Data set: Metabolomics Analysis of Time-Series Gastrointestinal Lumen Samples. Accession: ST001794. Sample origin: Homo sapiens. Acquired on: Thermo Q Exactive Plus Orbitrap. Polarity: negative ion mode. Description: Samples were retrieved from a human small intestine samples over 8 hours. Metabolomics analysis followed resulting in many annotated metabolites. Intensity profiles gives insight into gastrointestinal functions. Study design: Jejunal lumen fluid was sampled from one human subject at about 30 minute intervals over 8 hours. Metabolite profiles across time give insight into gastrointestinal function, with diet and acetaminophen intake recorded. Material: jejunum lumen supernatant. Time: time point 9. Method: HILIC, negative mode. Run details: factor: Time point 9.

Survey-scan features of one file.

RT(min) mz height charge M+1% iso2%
1.48 163.0384 3.0e5 - - -
1.48 247.0269 1.1e5 - - -
1.48 197.0443 8.5e4 - - -
1.49 393.0636 3.3e5 - - -
1.49 125.0955 2.3e5 - - -
1.49 165.0177 2.0e5 - - -
1.49 483.0132 1.3e5 - - -
1.49 179.8811 8.5e4 - - -
1.49 506.0889 5.3e5 1 22 -
1.49 137.0227 2.4e5 - - -
1.49 311.9643 2.3e5 - - -
1.49 79.9542 2.2e5 - - -
1.49 229.0538 2.1e5 - - -
1.49 230.9750 2.1e5 - - -
1.49 191.0005 1.9e5 - - -
1.49 222.9908 1.4e5 - - -
1.50 423.0738 6.0e5 - - -
1.50 243.0858 4.6e5 - - -
1.50 138.0543 3.5e5 - - -
1.50 455.2462 2.6e5 - - -
1.50 96.9584 2.3e5 - - -
1.50 115.0747 2.3e5 - - -
1.50 188.9848 2.0e5 - - -
1.50 211.0599 1.7e5 - - -
1.50 259.0812 1.7e5 - - -
1.50 241.1432 1.5e5 - - -
1.51 223.0598 5.7e5 - - -
1.51 551.3026 5.7e5 1 29 -
1.51 153.0541 4.9e5 - - -
1.51 329.1129 4.1e5 - - -
1.51 300.1387 4.0e5 - - -
1.51 200.1278 3.9e5 - - -
1.51 112.9976 2.7e5 - - -
1.51 499.3082 2.3e5 - - -
1.51 221.0805 1.6e5 - - -
1.51 159.0647 1.5e5 - - -
1.51 267.0864 1.4e5 - - -
1.51 191.0447 1.3e5 - - -
1.51 301.1285 1.2e5 - - -
1.51 281.0654 7.9e4 - - -
1.52 132.8661 4.5e5 - - -
1.52 297.1233 2.8e5 - - -
1.52 193.0492 2.4e5 - - -
1.52 185.0263 1.9e5 - - -
1.52 211.0963 1.7e5 - - -
1.52 289.0706 1.3e5 - - -
1.52 135.0434 1.1e5 - - -
1.52 293.0655 9.0e4 - - -
1.52 515.3027 2.4e5 - - -
1.52 582.2421 2.4e5 - - -
1.52 207.0649 1.0e5 - - -
1.53 95.0234 6.0e5 - - -
1.53 471.2404 3.9e5 1 27 -
1.53 134.8634 2.9e5 - - -
1.53 160.8404 8.3e4 - - -
1.53 232.9300 7.6e4 1 22 -
1.54 335.0760 6.1e5 1 18 -
1.54 172.0963 1.6e5 - - -
1.54 313.1182 1.5e5 1 16 -
1.54 136.8614 1.2e5 - - -
1.54 465.1020 8.1e4 1 19 -
1.55 89.0228 3.3e5 1 4 2
1.55 199.0268 2.1e5 - - -
1.55 191.0182 1.4e5 - - -
1.55 98.0231 1.2e5 - - -
1.56 169.8324 2.1e5 - - -
1.56 87.0183 1.5e5 - - -
1.56 171.8300 1.1e5 - - -
1.57 261.0063 2.6e5 - - -
1.57 157.0490 1.4e5 - - -
1.57 84.0075 1.3e5 - - -
1.57 191.0546 1.1e5 - - -
1.57 195.8094 8.6e4 - - -
1.57 65.0130 2.3e5 - - -
1.57 221.9015 7.6e4 - - -
1.58 160.9339 1.5e5 - - -
1.58 140.9844 1.1e5 - - -
1.59 113.0227 1.8e5 1 7 -
1.59 92.9263 7.9e4 - - -
1.59 257.0768 9.9e4 1 18 -
1.59 207.0497 7.6e4 - - -
1.59 160.1093 1.2e5 - - -
1.60 101.9321 2.5e5 - - -
1.60 201.0390 1.5e5 1 8 -
1.60 116.9192 1.2e5 - - -
1.61 112.9839 3.9e5 - - -
1.61 117.0540 3.1e5 - - -
1.61 111.0071 7.9e4 - - -
1.62 213.0390 1.4e5 1 13 -
1.63 417.0845 2.5e5 - - -
1.63 197.8065 1.2e5 - - -
1.63 64.7473 1.1e5 - - -
1.63 333.0271 8.8e4 - - -
1.63 212.0552 8.4e4 - - -
1.63 111.0071 9.4e4 - - -
1.64 186.9764 9.4e4 - - -
1.64 117.0540 5.6e5 1 6 -
1.64 101.0227 1.2e5 - - -
1.65 185.0804 3.5e5 1 12 -
1.65 269.9463 1.1e5 1 8 -
1.65 410.9987 9.7e4 1 17 -
1.65 101.0228 1.4e5 - - -
1.65 138.0544 9.2e4 - - -
1.65 115.9190 5.1e5 - - -
1.65 111.0435 1.0e5 - - -
1.66 281.0267 1.8e5 1 16 -
1.66 97.0642 1.2e5 - - -
1.66 135.0433 9.6e4 - - -
1.66 101.9321 1.9e5 - - -
1.66 192.9797 7.4e4 - - -
1.67 65.0129 3.0e5 - - -
1.67 159.0646 7.4e4 - - -
1.67 140.9843 8.8e4 - - -
1.68 244.0035 1.2e5 2 20 -
1.69 89.0228 3.9e5 - - -
1.69 214.9276 8.2e4 - - -
1.70 229.9451 8.7e4 - - -
1.71 145.0490 1.3e5 - - -
1.71 83.0234 1.1e5 - - -
1.71 129.0102 8.2e4 - - -
1.73 150.0542 6.0e5 1 9 -
1.73 461.0313 5.3e5 1 18 9
1.73 116.0053 2.9e5 - - -
1.73 483.0131 2.1e5 1 20 -
1.73 309.9685 1.7e5 - - -
1.73 171.0283 1.4e5 - - -
1.73 297.9990 1.1e5 - - -
1.73 179.8811 8.2e4 - - -
1.74 258.0067 1.5e5 - - -
1.75 247.9173 7.5e4 - - -
1.75 129.0442 2.5e5 - - -
1.75 382.0199 1.5e5 1 17 -
1.75 186.1120 1.0e5 - - -
1.75 82.9525 8.7e4 - - -
1.76 140.9843 1.0e5 - - -
1.76 111.0071 1.3e5 - - -
1.77 228.9433 2.2e5 - - -
1.77 257.0768 1.3e5 1 18 -
1.77 139.0054 1.4e5 - - -
1.78 281.0267 4.4e5 1 15 -
1.78 89.0228 3.4e5 - - -
1.78 251.0114 8.2e4 2 28 -
1.79 429.0478 1.1e5 1 23 -
1.80 116.0053 3.4e5 1 3 -
1.80 61.9868 1.7e5 - - -
1.80 267.0112 1.4e5 - - -
1.80 112.9839 3.0e5 - - -
1.81 117.0062 7.7e4 - - -
1.81 121.0278 2.1e5 - - -
1.81 199.0710 1.1e5 1 8 -
1.83 103.0384 6.2e5 1 4 -
1.83 448.0619 1.1e5 1 8 -
1.84 220.0602 2.2e5 - - -
1.84 65.0129 2.2e5 - - -
1.85 447.0585 5.7e5 - - -
1.85 211.0823 1.6e5 1 22 -
1.85 116.9192 8.5e4 - - -
1.86 116.9192 1.0e5 - - -
1.86 181.0491 4.7e5 1 10 -
1.86 89.0228 4.0e5 - - -
1.88 144.9218 5.8e5 1 2 -
1.88 137.0340 5.2e5 1 8 -
1.88 61.9868 3.8e5 - - -
1.88 112.9840 3.8e5 1 3 -
1.89 83.0347 1.9e5 - - -
1.89 197.8065 9.3e4 - - -
1.89 195.8094 7.8e4 - - -
1.90 180.0321 1.6e5 - - -
1.90 89.0228 4.1e5 - - -
1.90 201.0390 1.5e5 - - -
1.90 98.9375 1.1e5 - - -
1.90 172.0964 9.4e4 - - -
1.90 169.0490 8.2e4 - - -
1.91 239.0544 7.6e4 - - -
1.91 116.9269 3.6e5 - - -
1.91 215.0719 3.4e5 1 9 -
1.91 171.0258 2.6e5 1 7 -
1.91 258.0193 1.6e5 2 30 -
1.91 432.3102 1.2e5 1 29 -
1.91 149.0410 1.1e5 - - -
1.91 121.0278 1.1e5 - - -
1.92 202.9639 2.8e5 - - -
1.92 286.0379 1.6e5 1 12 -
1.92 229.0680 1.4e5 - - -
1.92 193.0490 1.3e5 - - -
1.92 185.9611 1.3e5 - - -
1.92 160.9971 8.9e4 - - -
1.92 214.0756 7.5e4 - - -
1.93 84.0075 1.8e5 - - -
1.94 185.0665 1.1e5 - - -
1.95 227.9959 5.2e5 1 9 -
1.95 277.0917 2.0e5 1 9 -
1.96 169.8324 3.3e5 - - -
1.96 167.8351 2.7e5 - - -
1.96 61.9868 4.8e5 - - -
1.96 132.8662 3.7e5 - - -
1.96 185.0440 3.5e5 - - -
1.96 171.0106 2.9e5 1 10 -
1.96 134.8930 2.2e5 - - -
1.97 209.0666 4.6e5 - - -
